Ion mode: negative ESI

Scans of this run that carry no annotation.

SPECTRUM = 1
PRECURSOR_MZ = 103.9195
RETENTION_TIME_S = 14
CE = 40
m/z	Relative
57.034	161
59.013	81
74.024	138
85.929	130
87.925	83
88.925	87
103.919	10000

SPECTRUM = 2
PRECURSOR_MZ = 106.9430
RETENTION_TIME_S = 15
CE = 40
m/z	Relative
88.933	1940
89.924	847
103.919	10000
106.943	3865

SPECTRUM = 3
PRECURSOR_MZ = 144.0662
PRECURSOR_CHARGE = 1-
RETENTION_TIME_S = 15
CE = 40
m/z	Relative
100.076	5205
144.065	10000

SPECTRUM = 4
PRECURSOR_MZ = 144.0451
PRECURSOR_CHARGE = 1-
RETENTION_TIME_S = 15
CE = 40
m/z	Relative
99.948	157
100.076	392
144.045	10000

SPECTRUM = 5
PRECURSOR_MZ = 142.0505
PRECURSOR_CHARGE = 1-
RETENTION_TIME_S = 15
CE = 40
m/z	Relative
54.292	1814
68.774	1975
100.682	1896
142.047	10000

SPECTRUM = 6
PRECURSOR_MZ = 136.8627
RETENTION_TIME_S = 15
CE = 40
m/z	Relative
90.903	160
92.919	2974
93.034	1141
93.045	187
94.030	123
108.898	137
136.862	10000

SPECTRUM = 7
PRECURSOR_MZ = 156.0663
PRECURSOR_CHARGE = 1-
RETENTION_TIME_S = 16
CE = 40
m/z	Relative
57.975	2083
82.065	3462
113.059	1967
156.063	10000

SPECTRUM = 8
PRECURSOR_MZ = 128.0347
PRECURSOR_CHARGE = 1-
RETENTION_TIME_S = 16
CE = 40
m/z	Relative
82.029	136
128.034	10000

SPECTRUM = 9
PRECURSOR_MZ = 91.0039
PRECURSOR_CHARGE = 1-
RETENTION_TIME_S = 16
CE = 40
m/z	Relative
65.014	10000
73.798	3936
77.961	4392
79.690	4622
84.749	4553

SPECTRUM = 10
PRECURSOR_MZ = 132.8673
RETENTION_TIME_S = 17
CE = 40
m/z	Relative
71.012	110
115.920	98
132.867	10000

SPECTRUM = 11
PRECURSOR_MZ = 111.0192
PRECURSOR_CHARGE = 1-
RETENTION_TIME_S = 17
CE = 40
m/z	Relative
111.019	10000
111.045	465

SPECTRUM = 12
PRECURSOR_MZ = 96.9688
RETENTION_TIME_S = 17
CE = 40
m/z	Relative
78.958	10000
79.956	1030

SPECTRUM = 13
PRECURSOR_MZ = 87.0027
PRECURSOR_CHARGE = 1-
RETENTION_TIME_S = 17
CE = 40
m/z	Relative
87.002	10000

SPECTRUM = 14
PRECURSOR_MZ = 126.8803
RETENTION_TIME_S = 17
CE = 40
m/z	Relative
82.988	804
126.880	10000

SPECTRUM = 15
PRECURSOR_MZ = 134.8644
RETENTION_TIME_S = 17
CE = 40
m/z	Relative
90.997	56
92.025	345
107.036	157
134.865	10000

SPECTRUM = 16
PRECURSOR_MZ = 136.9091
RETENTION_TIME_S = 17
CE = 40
m/z	Relative
90.904	449
92.919	10000
93.033	3766
93.045	761
108.900	714

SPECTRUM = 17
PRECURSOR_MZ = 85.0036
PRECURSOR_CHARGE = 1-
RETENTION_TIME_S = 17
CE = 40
m/z	Relative
57.992	494
85.003	10000

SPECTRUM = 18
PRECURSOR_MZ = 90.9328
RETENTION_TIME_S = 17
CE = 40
m/z	Relative
57.057	93
90.933	10000

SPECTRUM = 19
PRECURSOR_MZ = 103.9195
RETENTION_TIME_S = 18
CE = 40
m/z	Relative
57.034	156
59.013	161
74.024	89
85.929	137
87.924	129
103.919	10000

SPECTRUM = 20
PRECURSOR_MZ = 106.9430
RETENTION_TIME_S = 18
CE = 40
m/z	Relative
88.933	2131
89.925	1431
103.919	10000
106.943	4194

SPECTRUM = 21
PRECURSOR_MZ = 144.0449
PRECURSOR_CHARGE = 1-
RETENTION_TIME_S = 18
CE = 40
m/z	Relative
100.075	202
144.045	10000

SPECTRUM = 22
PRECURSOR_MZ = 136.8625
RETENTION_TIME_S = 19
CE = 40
m/z	Relative
90.903	124
92.919	2404
93.033	806
93.045	234
108.899	177
136.862	10000

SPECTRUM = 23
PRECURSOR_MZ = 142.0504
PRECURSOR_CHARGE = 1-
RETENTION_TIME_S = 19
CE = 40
m/z	Relative
63.330	2496
68.547	2439
70.720	2346
123.901	4119
140.366	2603
140.391	3159
142.048	10000

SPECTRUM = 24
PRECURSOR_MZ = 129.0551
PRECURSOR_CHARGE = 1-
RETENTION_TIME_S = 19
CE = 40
m/z	Relative
85.029	3920
129.055	10000

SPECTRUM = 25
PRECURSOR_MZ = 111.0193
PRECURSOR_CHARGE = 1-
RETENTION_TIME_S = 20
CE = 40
m/z	Relative
111.019	10000
111.045	513

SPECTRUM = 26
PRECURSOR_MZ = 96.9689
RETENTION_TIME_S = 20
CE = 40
m/z	Relative
78.958	10000
79.956	1164

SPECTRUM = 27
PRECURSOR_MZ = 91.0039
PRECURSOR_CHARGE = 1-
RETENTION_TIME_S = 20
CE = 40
m/z	Relative
65.013	10000

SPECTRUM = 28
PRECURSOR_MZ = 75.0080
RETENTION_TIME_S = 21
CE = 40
m/z	Relative
72.992	468
75.008	10000

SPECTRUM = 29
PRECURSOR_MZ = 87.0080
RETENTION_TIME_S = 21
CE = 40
m/z	Relative
51.546	10000

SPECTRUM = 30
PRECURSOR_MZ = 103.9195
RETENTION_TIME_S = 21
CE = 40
m/z	Relative
57.033	100
59.013	69
74.023	99
74.993	115
75.993	116
87.924	97
103.919	10000

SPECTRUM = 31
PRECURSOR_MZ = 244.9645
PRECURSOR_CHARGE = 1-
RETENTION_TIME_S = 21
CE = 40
m/z	Relative
87.925	627
102.948	2483
111.989	566
123.993	397
126.935	550
130.983	478
131.082	1175
139.983	1009
143.081	1192
145.097	932
149.102	401
155.026	552
157.993	1652
197.000	971
199.017	637
200.039	589
201.033	10000
216.970	666
217.024	970
217.068	1749
219.043	566

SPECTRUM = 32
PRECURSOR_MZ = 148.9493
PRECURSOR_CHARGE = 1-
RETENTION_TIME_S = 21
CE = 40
m/z	Relative
66.167	2664
74.291	3074
120.954	10000
121.029	5254

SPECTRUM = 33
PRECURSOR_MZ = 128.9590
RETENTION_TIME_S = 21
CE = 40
m/z	Relative
55.900	4801
85.029	10000
101.024	6154

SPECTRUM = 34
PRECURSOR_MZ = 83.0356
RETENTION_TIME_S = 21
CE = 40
m/z	Relative
58.582	1331
83.035	10000

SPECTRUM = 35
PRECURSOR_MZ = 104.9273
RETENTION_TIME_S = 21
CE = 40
m/z	Relative
75.008	349
76.991	587
77.065	241
87.925	2386
104.927	10000

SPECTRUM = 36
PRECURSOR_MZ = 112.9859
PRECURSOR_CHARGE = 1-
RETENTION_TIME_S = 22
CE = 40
m/z	Relative
75.537	8062
101.984	10000

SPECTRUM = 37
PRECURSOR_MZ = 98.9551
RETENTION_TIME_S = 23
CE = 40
m/z	Relative
78.957	70
80.962	238
81.952	221
98.954	10000

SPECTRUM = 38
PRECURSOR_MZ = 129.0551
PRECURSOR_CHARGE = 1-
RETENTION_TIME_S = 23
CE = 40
m/z	Relative
85.028	2661
129.057	10000

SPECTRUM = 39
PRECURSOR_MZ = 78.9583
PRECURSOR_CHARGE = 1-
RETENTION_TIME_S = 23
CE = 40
m/z	Relative
63.962	264
78.958	10000

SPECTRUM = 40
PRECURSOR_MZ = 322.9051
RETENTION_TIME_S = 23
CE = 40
m/z	Relative
78.958	5234
81.045	204
93.045	1092
96.958	463
110.072	374
112.985	321
118.942	467
136.051	288
137.035	1013
145.098	205
154.062	10000
155.065	231
158.935	238
176.045	249
186.932	7559
238.901	460
254.921	5767
276.857	2534

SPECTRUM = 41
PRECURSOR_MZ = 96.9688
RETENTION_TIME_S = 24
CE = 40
m/z	Relative
78.958	10000
79.956	276

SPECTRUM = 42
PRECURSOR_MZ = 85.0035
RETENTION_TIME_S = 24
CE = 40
m/z	Relative
57.992	440
85.003	10000

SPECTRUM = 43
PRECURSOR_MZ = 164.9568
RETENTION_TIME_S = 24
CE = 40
m/z	Relative
78.958	4072
96.959	1864
96.969	10000

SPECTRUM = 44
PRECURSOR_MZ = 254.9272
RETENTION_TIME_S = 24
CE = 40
m/z	Relative
78.958	6660
102.956	263
112.985	477
118.942	251
145.098	336
158.935	253
171.007	652
186.936	10000
254.925	922

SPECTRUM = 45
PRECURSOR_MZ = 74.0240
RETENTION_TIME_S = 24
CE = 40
m/z	Relative
74.024	10000

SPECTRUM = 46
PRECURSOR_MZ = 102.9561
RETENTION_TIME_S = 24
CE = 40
m/z	Relative
57.033	9303
59.013	10000
74.961	5395
74.993	6676
102.956	3667

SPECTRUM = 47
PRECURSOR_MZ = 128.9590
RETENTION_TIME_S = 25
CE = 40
m/z	Relative
82.029	6174
84.045	4936
85.028	10000

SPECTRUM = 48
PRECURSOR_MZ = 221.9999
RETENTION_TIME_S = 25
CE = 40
m/z	Relative
71.013	1428
72.008	342
79.956	221
81.044	217
93.045	1178
110.071	252
111.005	264
112.001	211
134.918	1735
136.001	268
136.050	235
137.034	894
146.045	331
154.012	9556
154.061	10000
216.906	247
221.999	1484

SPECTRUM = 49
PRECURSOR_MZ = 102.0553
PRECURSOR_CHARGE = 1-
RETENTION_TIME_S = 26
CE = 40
m/z	Relative
84.045	104
102.055	10000

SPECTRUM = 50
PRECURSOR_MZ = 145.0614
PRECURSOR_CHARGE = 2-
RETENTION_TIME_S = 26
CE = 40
m/z	Relative
58.029	695
73.040	966
74.024	1522
84.045	1555
88.039	6036
97.077	764
99.092	429
101.071	5052
102.056	684
109.040	1245
125.035	478
127.050	4140
128.034	2349
145.061	10000

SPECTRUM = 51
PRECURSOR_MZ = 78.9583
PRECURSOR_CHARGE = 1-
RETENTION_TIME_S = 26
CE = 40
m/z	Relative
63.962	228
78.958	10000

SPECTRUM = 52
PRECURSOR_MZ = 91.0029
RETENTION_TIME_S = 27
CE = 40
m/z	Relative
67.025	8954
79.100	10000

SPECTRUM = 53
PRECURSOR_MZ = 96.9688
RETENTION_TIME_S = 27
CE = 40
m/z	Relative
78.958	10000
96.969	994

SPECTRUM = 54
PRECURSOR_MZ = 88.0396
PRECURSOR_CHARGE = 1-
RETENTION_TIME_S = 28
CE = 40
m/z	Relative
88.039	10000
88.060	62
88.064	55

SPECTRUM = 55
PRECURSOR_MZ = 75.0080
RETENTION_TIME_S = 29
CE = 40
m/z	Relative
72.992	576
75.008	10000

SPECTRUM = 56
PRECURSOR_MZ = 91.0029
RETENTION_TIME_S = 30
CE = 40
m/z	Relative
91.029	10000

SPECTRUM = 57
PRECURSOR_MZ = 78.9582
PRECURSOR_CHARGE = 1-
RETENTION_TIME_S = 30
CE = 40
m/z	Relative
63.961	7666
78.958	10000

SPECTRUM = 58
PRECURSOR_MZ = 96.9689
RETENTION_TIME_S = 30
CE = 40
m/z	Relative
78.958	10000
79.956	471

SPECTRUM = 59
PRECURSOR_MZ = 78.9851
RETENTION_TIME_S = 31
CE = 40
m/z	Relative
63.961	10000
78.985	1487

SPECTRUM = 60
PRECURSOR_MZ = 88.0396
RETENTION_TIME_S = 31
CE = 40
m/z	Relative
88.003	187
88.014	107
88.039	10000

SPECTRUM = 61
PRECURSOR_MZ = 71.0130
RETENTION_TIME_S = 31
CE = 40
m/z	Relative
71.013	10000

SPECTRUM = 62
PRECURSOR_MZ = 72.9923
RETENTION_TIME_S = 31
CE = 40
m/z	Relative
72.992	10000
73.029	308

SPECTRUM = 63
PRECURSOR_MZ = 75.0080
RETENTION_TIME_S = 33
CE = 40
m/z	Relative
72.992	463
75.008	10000
